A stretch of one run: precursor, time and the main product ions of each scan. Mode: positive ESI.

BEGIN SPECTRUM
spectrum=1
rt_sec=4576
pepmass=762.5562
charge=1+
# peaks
183.9720 18
607.3943 8
663.4595 100
743.9312 3
744.7144 10
745.7347 3
END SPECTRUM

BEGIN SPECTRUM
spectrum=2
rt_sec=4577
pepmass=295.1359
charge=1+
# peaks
109.1333 3
122.9788 8
135.1304 4
137.0725 8
149.0517 6
155.0541 4
159.0647 4
165.0489 5
177.0388 3
181.0994 3
183.1507 3
193.1344 3
207.0703 5
219.1529 4
221.0965 3
225.1804 3
235.0462 15
237.0569 54
238.1552 4
241.1803 3
249.1692 7
253.0930 7
259.1242 17
263.1971 4
267.2994 5
276.2451 5
277.1358 100
278.1234 8
END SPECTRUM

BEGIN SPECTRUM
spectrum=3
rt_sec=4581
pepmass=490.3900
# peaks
123.0644 5
169.0711 8
183.2027 4
329.3113 4
355.3484 5
372.3651 5
373.3472 5
391.2853 100
395.2596 4
402.0393 5
403.1908 7
414.3190 8
427.3603 10
430.3090 14
432.3132 12
433.4878 6
434.3929 4
435.3914 4
439.3106 5
444.5439 8
445.4400 39
454.4041 8
455.3446 13
456.2748 5
471.6963 11
472.4854 85
473.4430 40
481.2301 6
END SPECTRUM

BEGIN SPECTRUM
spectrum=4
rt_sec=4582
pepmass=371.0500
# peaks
100.1136 8
106.1389 5
111.1149 5
128.9882 27
146.9642 22
161.0829 3
194.9680 21
203.0288 4
241.0937 29
255.1812 4
259.1417 84
265.1660 4
268.2234 4
283.0324 5
294.9560 10
297.2424 4
309.2365 4
310.2505 3
311.1150 13
312.1425 3
313.1561 4
325.2557 3
328.9719 100
335.2529 4
352.2638 13
353.1899 39
354.1961 6
355.0805 58
END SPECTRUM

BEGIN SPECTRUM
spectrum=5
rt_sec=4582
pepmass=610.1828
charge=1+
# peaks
100.1121 8
149.0447 15
167.0551 4
221.0840 29
225.0418 2
239.0947 13
266.9988 5
281.0510 16
283.2633 5
285.0096 30
299.0615 19
344.9757 5
355.0695 100
400.9849 12
415.0366 9
418.9955 7
489.0549 2
END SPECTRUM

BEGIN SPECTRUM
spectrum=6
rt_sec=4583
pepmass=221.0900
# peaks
90.9524 1
102.9525 1
104.9680 3
116.9680 2
118.9837 33
132.9993 2
136.9942 1
161.0305 30
179.0411 8
221.0878 100
END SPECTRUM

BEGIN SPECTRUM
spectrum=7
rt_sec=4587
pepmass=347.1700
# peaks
109.1238 6
123.1360 8
149.1192 5
151.1370 10
163.1718 3
177.1929 4
185.1862 3
197.2385 3
203.2514 8
214.9647 5
237.1669 14
245.3073 4
251.2317 6
273.2524 3
275.2693 3
283.2363 3
287.2951 10
288.2727 3
289.2591 12
291.2111 5
301.1705 12
302.1122 5
303.3361 4
305.1735 10
311.3702 12
312.2083 3
329.2474 100
330.2794 31
END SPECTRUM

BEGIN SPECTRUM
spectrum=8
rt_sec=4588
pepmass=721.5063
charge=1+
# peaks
100.1122 21
104.0892 5
115.0914 4
181.0836 5
182.9724 4
184.0731 100
185.0773 17
340.9475 4
487.4379 5
538.9852 5
549.3097 5
552.7357 4
578.5157 4
642.9857 5
662.9472 5
END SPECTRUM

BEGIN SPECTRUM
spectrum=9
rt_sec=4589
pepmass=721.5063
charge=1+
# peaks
181.0826 5
183.9903 29
259.1076 4
443.3941 10
465.3401 4
519.4874 5
529.4103 5
533.4801 9
537.6011 5
580.6206 6
589.6942 5
591.4138 12
595.5220 5
597.6564 5
605.5544 7
609.7018 7
627.6318 5
639.7289 4
647.4791 9
658.6451 9
661.5752 51
663.5807 6
665.5199 6
685.7201 21
702.8962 20
703.6060 100
704.7186 24
712.2343 6
END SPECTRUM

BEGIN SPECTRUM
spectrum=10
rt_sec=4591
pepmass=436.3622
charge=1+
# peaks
100.0708 93
319.2458 2
323.0489 3
324.0892 3
324.8524 3
337.2249 3
376.3139 2
378.2609 4
380.1776 2
391.2303 100
392.0111 4
401.3289 2
417.3871 6
418.3377 27
419.3029 9
END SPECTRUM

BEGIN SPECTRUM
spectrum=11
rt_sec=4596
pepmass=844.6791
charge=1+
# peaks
184.0133 100
185.0364 6
547.5885 3
573.6121 7
586.5691 2
599.1149 3
644.5836 2
659.6793 4
703.8517 2
742.7269 2
745.7806 2
768.3308 2
782.9908 3
786.8116 3
808.7771 3
809.7563 3
826.8279 39
827.8591 11
END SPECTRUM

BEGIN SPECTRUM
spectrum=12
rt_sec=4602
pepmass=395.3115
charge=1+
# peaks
95.1234 5
123.1391 10
125.1170 7
137.0891 6
151.1315 10
153.1709 3
165.1352 6
177.1759 3
179.1204 5
191.1675 3
193.1772 7
233.2192 4
235.1777 5
239.1278 3
253.3074 3
275.1787 4
293.2581 4
307.2457 4
317.2627 5
335.2720 12
337.1981 9
349.2321 9
350.3154 4
351.3299 5
353.3019 3
359.3444 19
377.2690 100
378.2478 12
END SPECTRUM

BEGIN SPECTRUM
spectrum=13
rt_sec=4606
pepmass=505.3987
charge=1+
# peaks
123.0711 4
171.0671 3
265.1711 8
283.1920 4
323.2665 7
332.1559 5
343.1167 6
389.0519 5
393.3366 7
411.2988 4
427.4760 5
431.2636 5
435.3730 6
443.5434 5
445.3709 13
446.4202 4
447.3027 13
459.5081 4
460.3708 13
461.4431 3
463.3988 7
469.4268 13
483.5045 4
487.3410 100
488.3530 32
488.9720 6
496.7084 21
497.3700 6
END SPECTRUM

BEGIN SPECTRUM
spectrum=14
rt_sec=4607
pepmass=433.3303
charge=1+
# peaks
85.1126 32
99.0870 16
127.0566 61
141.0498 62
149.0039 15
208.9544 3
210.8929 5
275.0754 100
289.0930 97
293.1935 32
307.1661 24
319.0291 5
320.8988 30
321.9839 2
322.9131 28
324.0049 2
373.4075 2
415.3478 21
416.3877 6
END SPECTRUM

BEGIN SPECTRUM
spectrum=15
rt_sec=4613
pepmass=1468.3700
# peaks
412.3909 23
421.4391 9
459.4058 34
890.0181 31
1031.7950 10
1044.2872 16
1184.1270 19
1266.2925 52
1319.5502 28
1330.1918 30
1380.7896 12
1412.6565 14
1422.3079 27
1450.5706 43
1451.4957 100
1452.7397 32
END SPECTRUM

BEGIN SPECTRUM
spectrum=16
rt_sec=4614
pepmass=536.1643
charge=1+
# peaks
100.1121 13
147.0657 5
149.0447 57
167.0551 11
221.0839 12
223.0632 10
225.0423 4
239.0945 6
281.0510 79
299.0616 100
326.9651 6
341.0176 11
344.9761 23
355.0704 2
359.0284 15
415.0363 48
417.8557 6
476.8698 7
503.1063 2
END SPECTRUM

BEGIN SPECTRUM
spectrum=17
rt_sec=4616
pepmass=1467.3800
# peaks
531.7637 29
598.6321 23
630.6794 12
670.7877 44
679.6635 40
847.9994 17
892.6288 31
963.3149 43
995.8557 42
1030.8986 19
1042.6143 22
1204.4163 50
1223.1461 48
1263.1650 20
1339.1082 46
1353.5973 19
1357.2488 26
1379.5054 44
1408.2861 29
1423.5845 44
1448.8972 100
1449.6904 60
1450.4321 11
END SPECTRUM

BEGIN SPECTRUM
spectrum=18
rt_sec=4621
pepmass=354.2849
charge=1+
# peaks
103.0724 100
175.0821 69
337.2639 33
END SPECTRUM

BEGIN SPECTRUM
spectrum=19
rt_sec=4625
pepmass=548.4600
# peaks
95.0857 3
100.1122 100
101.1154 12
109.1015 2
123.0810 2
234.2287 2
END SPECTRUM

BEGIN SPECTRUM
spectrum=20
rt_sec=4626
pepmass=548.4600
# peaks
221.0952 5
227.1616 4
305.1514 8
306.0965 8
418.2950 11
431.1594 9
448.4194 20
449.3858 45
460.4757 4
461.3255 4
467.3062 4
471.3677 4
474.4420 8
475.4442 18
485.2678 7
488.3469 13
489.2007 5
490.3497 13
502.5717 4
503.4919 8
504.4203 4
506.3506 4
512.4479 7
513.4315 8
529.5317 8
530.4297 100
531.3882 44
539.8732 7
END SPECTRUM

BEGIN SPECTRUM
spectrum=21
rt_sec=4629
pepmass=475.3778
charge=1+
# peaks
113.1084 7
123.0884 4
141.0479 24
149.1144 8
155.1192 13
169.0725 10
237.1214 8
238.0722 9
239.1772 6
281.3063 5
289.1304 30
303.1917 26
307.2458 12
317.1852 16
321.3018 10
335.2578 7
363.2479 14
387.2991 5
399.2824 4
412.2955 4
415.3178 11
417.3194 11
418.2161 8
419.2483 100
433.4409 4
439.4000 10
457.3748 73
458.2624 17
END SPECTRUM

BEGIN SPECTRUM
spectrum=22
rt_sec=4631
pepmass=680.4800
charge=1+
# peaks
455.3906 2
487.2086 2
522.2914 2
535.4485 4
545.4603 4
563.4148 3
568.4047 5
581.6062 2
593.5190 3
604.2214 6
606.3191 8
608.4393 2
617.4958 2
619.3461 4
620.6158 5
622.5280 7
623.5171 6
624.4580 30
634.5911 2
635.5740 3
644.3672 4
645.6941 5
649.4494 2
662.4564 100
663.5122 24
664.6761 2
END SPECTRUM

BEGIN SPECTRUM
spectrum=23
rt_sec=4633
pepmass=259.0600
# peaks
109.1452 15
115.1215 21
117.1445 8
131.1280 6
135.1807 4
139.1773 5
140.9137 5
145.1179 6
149.1469 4
151.0955 6
153.1027 5
175.2007 14
177.1465 11
181.0930 4
185.1864 12
187.1849 4
189.2239 6
198.2401 13
199.1002 54
200.0893 19
203.2312 12
213.2290 12
217.1518 43
227.2681 3
231.2711 26
240.2193 11
241.1342 100
242.2094 46
END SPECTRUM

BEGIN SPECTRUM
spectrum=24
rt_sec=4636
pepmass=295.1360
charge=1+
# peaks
97.1069 3
113.0548 3
123.0229 8
135.1060 4
137.0572 5
149.1715 7
157.0711 6
159.0827 4
163.0806 3
165.0691 4
179.1275 4
181.1839 3
193.1007 3
206.9872 11
219.2239 3
221.1148 5
235.0884 14
236.2254 3
237.0275 94
238.1077 2
239.0986 3
249.2316 5
253.1883 7
259.2302 10
263.2731 5
267.2254 5
277.1323 100
278.1783 6
END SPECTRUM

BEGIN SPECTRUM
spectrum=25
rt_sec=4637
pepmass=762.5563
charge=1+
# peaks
100.1122 100
184.0732 80
185.0769 2
495.2660 8
551.3276 15
607.3909 11
663.4528 2
END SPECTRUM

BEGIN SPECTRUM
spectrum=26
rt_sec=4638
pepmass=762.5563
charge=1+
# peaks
184.0190 16
607.4191 9
663.4796 100
664.1608 6
744.0081 3
744.7346 7
745.6215 2
END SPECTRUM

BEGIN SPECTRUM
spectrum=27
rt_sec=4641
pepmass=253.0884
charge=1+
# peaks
95.0855 4
100.1122 8
108.9266 72
109.1013 3
116.9681 9
121.1015 2
123.0805 4
123.1168 3
126.9371 13
132.9629 22
149.1324 2
150.9734 5
168.9839 100
177.1265 2
193.1309 2
193.1586 2
195.0363 8
195.1004 3
211.0306 17
211.1526 4
217.1582 3
235.1446 3
235.1655 3
END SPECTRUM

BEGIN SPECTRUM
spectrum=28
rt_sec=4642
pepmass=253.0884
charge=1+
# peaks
123.0592 5
151.0423 3
153.1367 3
168.9041 9
179.2139 2
192.9931 23
194.0351 3
194.9787 21
197.1667 4
207.1418 5
210.9685 100
217.1732 11
225.1413 3
235.1207 56
235.9144 3
END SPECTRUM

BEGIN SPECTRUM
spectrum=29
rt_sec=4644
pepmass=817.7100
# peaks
183.9567 100
184.9395 17
186.0108 2
632.5836 2
677.5411 2
757.7744 6
758.8177 4
759.7073 3
781.8734 4
782.8121 2
799.1271 14
799.7650 40
800.6099 8
END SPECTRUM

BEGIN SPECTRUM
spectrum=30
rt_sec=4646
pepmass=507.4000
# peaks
123.0563 2
237.2094 2
307.1119 3
325.1740 2
349.3280 3
377.2835 4
389.3506 2
393.3396 4
395.0751 3
403.2925 2
407.2488 3
408.3646 3
419.3259 3
433.2613 3
447.2271 17
448.3571 10
449.3231 9
450.1684 7
451.2323 3
461.3772 18
462.3541 100
463.3257 4
471.4519 13
475.3820 5
488.7096 10
489.4416 98
490.3365 13
491.2895 3
END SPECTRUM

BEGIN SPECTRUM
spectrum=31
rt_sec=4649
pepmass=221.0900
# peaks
90.9524 1
102.9525 2
104.9681 6
116.9681 4
118.9837 47
132.9994 3
136.9942 1
161.0306 38
179.0412 11
221.0879 100
END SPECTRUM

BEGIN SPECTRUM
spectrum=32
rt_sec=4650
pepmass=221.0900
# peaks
85.0842 5
95.1077 3
107.0639 3
109.1469 12
113.1462 5
121.0908 4
123.0396 16
133.0400 6
137.1012 8
138.9903 3
143.0785 5
149.1145 9
151.1374 6
161.0350 46
163.1270 15
165.2090 7
175.1854 13
177.2264 5
178.1638 7
179.1316 17
185.0060 6
193.1019 15
194.0782 2
203.0901 100
203.9662 15
END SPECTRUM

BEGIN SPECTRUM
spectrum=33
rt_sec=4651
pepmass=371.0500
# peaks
106.0863 3
116.9680 15
118.9836 2
159.0148 3
192.8972 2
195.0358 100
268.9496 8
310.9968 10
329.0072 11
353.0436 4
371.0544 6
END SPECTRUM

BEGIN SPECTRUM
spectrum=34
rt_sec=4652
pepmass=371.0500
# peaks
106.0667 5
111.0661 6
129.1034 29
147.0295 30
195.0811 29
203.0435 4
223.1024 3
241.1646 29
255.2043 3
259.1490 86
268.2374 7
269.1491 6
287.0202 4
295.0976 13
311.0737 9
312.1187 4
313.2353 6
315.3267 3
325.2916 3
326.3489 4
328.9958 100
330.0565 4
335.3777 4
352.2932 15
353.1743 43
354.2058 9
355.0794 76
362.3905 4
END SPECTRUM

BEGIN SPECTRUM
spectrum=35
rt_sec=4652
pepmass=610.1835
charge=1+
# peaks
100.1122 7
149.0448 18
167.0552 3
221.0843 28
225.0431 2
239.0950 13
266.9987 4
281.0514 14
283.2634 6
285.0097 29
299.0619 18
344.9751 5
355.0698 100
400.9849 12
415.0365 9
418.9948 6
END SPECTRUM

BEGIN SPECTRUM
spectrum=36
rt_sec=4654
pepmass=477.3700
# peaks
109.0748 3
123.0836 4
137.1354 5
151.0758 3
193.1647 5
255.1676 6
283.1230 3
291.2156 3
317.2997 3
347.2582 4
351.2324 3
370.1495 5
377.2670 6
389.2635 6
401.2343 3
403.0731 10
415.4431 4
417.1286 13
419.2229 16
420.4158 3
421.2850 5
431.4212 4
433.4201 4
435.5125 4
441.3519 9
449.5342 3
459.3688 100
460.3449 50
END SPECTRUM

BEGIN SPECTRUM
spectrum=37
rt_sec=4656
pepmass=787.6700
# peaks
183.9929 100
185.0288 3
392.3756 2
463.3205 2
543.4778 2
629.5427 2
657.5992 3
669.3477 2
689.3932 2
700.5754 2
727.6252 10
729.6202 5
743.2321 2
745.8387 2
751.9369 3
755.7675 2
768.8398 5
769.7627 54
770.9189 4
END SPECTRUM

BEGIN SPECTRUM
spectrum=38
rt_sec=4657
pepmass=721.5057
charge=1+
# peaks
96.9482 4
100.1123 11
118.0256 4
138.9440 4
140.9203 3
184.0732 100
185.0760 14
329.2698 4
461.0880 4
461.4732 4
482.3175 4
END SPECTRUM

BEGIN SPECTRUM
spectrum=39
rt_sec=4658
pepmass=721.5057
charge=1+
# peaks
184.0615 45
185.0172 9
449.3004 8
451.3739 9
463.4508 9
465.3576 10
469.1510 8
489.3632 9
513.5106 7
535.5420 9
559.5365 10
561.5186 10
562.5692 9
573.4008 7
575.5740 12
591.4106 16
597.5753 9
622.5739 8
643.5592 13
645.5907 10
646.7727 9
647.4954 17
661.4382 69
663.6003 47
685.5096 11
702.9183 26
703.6686 100
704.6177 23
END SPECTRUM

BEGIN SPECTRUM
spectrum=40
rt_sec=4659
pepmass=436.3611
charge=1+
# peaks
100.0944 92
322.9114 5
324.0106 4
324.8778 4
337.2839 4
376.2914 5
377.4626 3
378.3450 3
380.2132 2
390.1981 3
391.2635 100
400.4173 2
401.3200 4
417.4625 3
418.3171 26
419.3014 13
END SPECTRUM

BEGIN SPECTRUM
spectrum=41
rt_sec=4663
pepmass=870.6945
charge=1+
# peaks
183.9769 100
185.0653 6
430.4565 3
446.4816 3
573.5133 4
599.6392 15
685.6079 4
687.6228 4
695.9222 5
738.7689 5
740.4607 4
782.9014 4
796.6638 9
808.9211 4
810.4252 8
811.2777 7
812.5647 18
813.5311 3
824.6055 4
825.2997 3
825.9961 5
828.0750 6
834.9757 9
835.8387 5
839.5919 4
852.0382 12
852.8446 71
853.8201 37
END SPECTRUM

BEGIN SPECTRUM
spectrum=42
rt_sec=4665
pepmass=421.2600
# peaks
122.9989 5
125.1113 3
127.1134 3
128.1189 4
155.0568 4
177.1553 4
239.2973 3
245.2725 3
263.2400 4
275.1481 3
276.1104 5
277.1799 11
291.2282 4
295.2133 6
309.1849 6
333.2658 5
347.3248 5
361.2327 15
363.3506 15
365.1287 4
375.4153 8
377.3293 3
379.4290 8
385.4051 12
386.3171 3
402.4181 5
403.3393 100
404.3029 16
END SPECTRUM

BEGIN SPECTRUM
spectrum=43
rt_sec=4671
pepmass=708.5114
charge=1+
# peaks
100.1123 8
184.0734 8
439.2030 20
495.2657 100
551.3279 46
607.3918 10
END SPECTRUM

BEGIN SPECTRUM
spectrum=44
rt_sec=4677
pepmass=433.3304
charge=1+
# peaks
85.0794 37
99.0371 17
127.0482 60
141.0630 68
149.0215 21
209.0036 5
210.9888 4
275.0596 100
289.0891 98
289.8262 4
293.2173 27
307.1408 27
318.9666 6
320.8934 50
321.9753 3
322.9127 36
345.1681 4
373.3228 3
375.2373 5
397.2788 3
415.3374 21
416.2237 5
END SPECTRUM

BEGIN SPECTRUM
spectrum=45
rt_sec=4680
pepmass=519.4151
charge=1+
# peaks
123.0643 4
195.1721 4
255.1523 5
281.1770 5
313.3167 5
327.2057 4
407.3676 4
417.2807 4
419.3296 4
420.3739 9
425.3233 4
431.4700 4
443.3260 8
445.3082 8
457.3121 5
459.2991 20
460.5234 6
461.4183 12
462.3953 5
473.4980 7
474.3842 4
477.5547 5
483.4747 15
484.3338 4
501.4253 100
502.4361 14
503.3321 6
511.0312 4
END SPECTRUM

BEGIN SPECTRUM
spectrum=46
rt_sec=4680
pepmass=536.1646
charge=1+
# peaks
100.1121 10
147.0657 5
149.0448 56
167.0554 12
221.0841 13
223.0632 10
225.0426 5
239.0947 6
281.0511 84
299.0618 100
326.9661 6
341.0179 11
344.9763 23
355.0701 2
358.8452 2
359.0285 15
415.0366 44
417.8568 7
476.8711 8
END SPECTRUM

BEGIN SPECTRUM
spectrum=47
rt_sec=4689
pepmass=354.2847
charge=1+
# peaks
103.0387 100
175.0554 68
336.3604 8
337.1910 32
END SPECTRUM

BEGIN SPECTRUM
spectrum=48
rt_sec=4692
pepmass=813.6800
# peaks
183.9929 100
628.6135 8
753.6351 2
754.5847 3
755.8834 3
794.9143 4
795.7325 35
796.7208 3
END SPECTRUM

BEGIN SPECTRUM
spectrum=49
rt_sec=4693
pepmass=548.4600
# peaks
97.0651 3
100.1121 100
101.1152 13
110.8488 3
123.1160 4
128.9958 2
133.0864 4
153.8727 3
164.1568 2
203.8172 3
203.9780 2
215.9688 2
305.7605 3
305.9029 2
306.1425 4
514.8149 3
END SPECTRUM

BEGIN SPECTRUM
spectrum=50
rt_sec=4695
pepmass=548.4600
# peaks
305.1848 8
306.2281 12
348.1483 5
417.2332 14
418.2780 14
437.1881 5
446.4521 8
448.3672 18
449.4189 52
460.4256 6
471.2756 6
472.3900 5
475.4951 12
488.4170 23
489.3973 8
490.4910 25
492.4886 5
493.3155 6
503.3836 7
505.4192 6
512.5192 10
513.3218 9
520.5410 8
529.4979 9
530.4812 100
531.4342 44
539.2458 5
539.9140 5
END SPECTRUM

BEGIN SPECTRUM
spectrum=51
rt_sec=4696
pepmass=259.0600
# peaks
99.0991 3
117.1145 10
137.0499 2
145.1021 5
147.1225 10
157.1227 18
159.1413 7
163.1528 8
177.1582 3
183.1833 11
184.1064 3
185.1048 4
187.0996 19
196.1796 3
198.2373 11
199.2234 61
201.1711 19
203.2309 5
213.2570 14
215.1803 9
215.7907 5
217.1458 30
224.1089 3
240.1340 8
241.2441 100
242.2078 27
245.2913 4
END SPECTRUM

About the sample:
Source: Mus musculus
Mass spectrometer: LTQ Orbitrap Velos
Time: 1 days
Material: lung
Method: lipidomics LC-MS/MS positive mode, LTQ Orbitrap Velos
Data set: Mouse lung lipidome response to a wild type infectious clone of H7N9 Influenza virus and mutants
